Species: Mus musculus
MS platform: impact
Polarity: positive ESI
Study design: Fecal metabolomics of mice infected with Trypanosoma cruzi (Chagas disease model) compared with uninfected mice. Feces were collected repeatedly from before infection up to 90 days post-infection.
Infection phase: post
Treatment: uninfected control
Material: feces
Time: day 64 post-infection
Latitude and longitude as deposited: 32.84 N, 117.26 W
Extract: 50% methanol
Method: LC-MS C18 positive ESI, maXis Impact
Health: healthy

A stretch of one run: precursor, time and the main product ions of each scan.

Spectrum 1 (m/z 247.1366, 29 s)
peak;Peak m/z;Abund
1;70.072;0.19
2;72.087;0.66
3;84.051;0.69
4;84.088;0.48
5;86.103;1.00
6;102.061;0.17
7;116.076;0.29
8;129.107;0.12
9;130.056;0.29
10;130.092;0.19
11;132.109;0.18
12;147.019;0.18
13;148.065;0.23
14;183.117;0.12

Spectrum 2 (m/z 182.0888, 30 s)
peak;Peak m/z;Abund
1;77.046;0.04
2;91.060;1.00
3;92.064;0.06
4;95.055;0.40
5;105.050;0.12
6;107.055;0.17
7;109.071;0.04
8;118.071;0.07
9;119.055;0.59
10;120.059;0.04
11;123.050;0.43
12;136.081;0.59
13;147.050;0.06

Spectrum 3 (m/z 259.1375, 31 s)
peak;Peak m/z;Abund
1;70.073;0.27
2;84.052;0.21
3;84.087;1.00
4;86.103;0.56
5;114.061;0.13
6;130.056;0.35
7;130.092;0.17
8;132.107;0.28
9;142.056;0.12
10;168.106;0.14
11;170.086;0.20
12;187.113;0.29
13;195.117;0.50
14;213.129;0.44

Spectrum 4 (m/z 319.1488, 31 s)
peak;Peak m/z;Abund
1;84.087;0.10
2;86.103;0.32
3;110.077;0.82
4;123.048;0.14
5;129.107;0.09
6;130.092;0.11
7;132.108;0.11
8;136.081;0.27
9;137.051;1.00
10;143.124;0.28
11;147.049;0.08
12;147.119;0.10
13;165.061;0.25
14;182.085;0.15

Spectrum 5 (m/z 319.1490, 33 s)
peak;Peak m/z;Abund
1;84.051;0.13
2;84.088;0.16
3;86.104;0.29
4;110.077;1.00
5;128.077;0.10
6;129.107;0.12
7;130.092;0.27
8;136.081;0.30
9;137.052;0.67
10;143.122;0.28
11;147.119;0.21
12;165.061;0.20
13;182.087;0.10
14;189.129;0.09

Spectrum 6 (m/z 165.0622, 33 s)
peak;Peak m/z;Abund
1;77.046;0.27
2;84.086;0.05
3;84.966;0.19
4;91.061;0.39
5;92.063;0.05
6;94.048;0.07
7;95.055;1.00
8;103.060;0.14
9;105.051;0.54
10;106.053;0.08
11;109.067;0.06
12;119.055;0.34
13;120.086;0.07
14;123.050;0.29

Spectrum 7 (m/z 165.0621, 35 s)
peak;Peak m/z;Abund
1;77.046;0.16
2;84.087;0.10
3;84.966;0.10
4;91.061;0.36
5;94.048;0.06
6;95.055;1.00
7;103.060;0.18
8;105.051;0.53
9;110.077;0.04
10;119.054;0.24
11;120.084;0.04
12;123.049;0.29
13;147.050;0.04

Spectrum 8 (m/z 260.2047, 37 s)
peak;Peak m/z;Abund
1;84.051;0.25
2;84.087;1.00
3;86.103;0.67
4;102.063;0.07
5;114.061;0.08
6;130.055;0.56
7;130.092;0.13
8;132.108;0.31
9;147.082;0.17
10;147.119;0.07
11;168.106;0.08
12;170.085;0.13
13;195.118;0.20
14;213.129;0.10

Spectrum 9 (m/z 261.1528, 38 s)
peak;Peak m/z;Abund
1;84.051;0.21
2;84.088;0.93
3;85.090;0.07
4;86.103;1.00
5;102.060;0.07
6;130.056;0.67
7;130.092;0.17
8;132.107;0.28
9;147.083;0.21
10;148.065;0.08
11;195.118;0.10
12;213.128;0.09
13;243.177;0.07
14;254.057;0.08

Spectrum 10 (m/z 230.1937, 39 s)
peak;Peak m/z;Abund
1;70.072;0.08
2;83.066;0.05
3;84.050;0.07
4;84.086;0.11
5;86.102;0.09
6;100.082;1.00
7;110.076;0.07
8;114.098;0.14
9;125.077;0.06
10;129.108;0.14
11;130.094;0.10
12;171.152;0.08
13;213.166;0.09
14;230.190;0.11

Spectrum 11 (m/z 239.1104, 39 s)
peak;Peak m/z;Abund
1;84.088;0.19
2;91.061;0.14
3;110.078;0.11
4;119.056;0.23
5;123.050;0.23
6;130.090;0.08
7;136.082;1.00
8;146.065;0.19
9;147.048;0.16
10;147.116;0.08
11;150.062;0.08
12;165.060;0.18
13;179.059;0.08
14;182.089;0.07

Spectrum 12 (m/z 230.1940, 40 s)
peak;Peak m/z;Abund
1;70.071;0.06
2;72.089;0.08
3;84.050;0.05
4;84.087;0.22
5;86.102;0.13
6;100.082;1.00
7;110.077;0.08
8;114.096;0.12
9;125.077;0.05
10;129.106;0.08
11;130.092;0.13
12;230.191;0.09
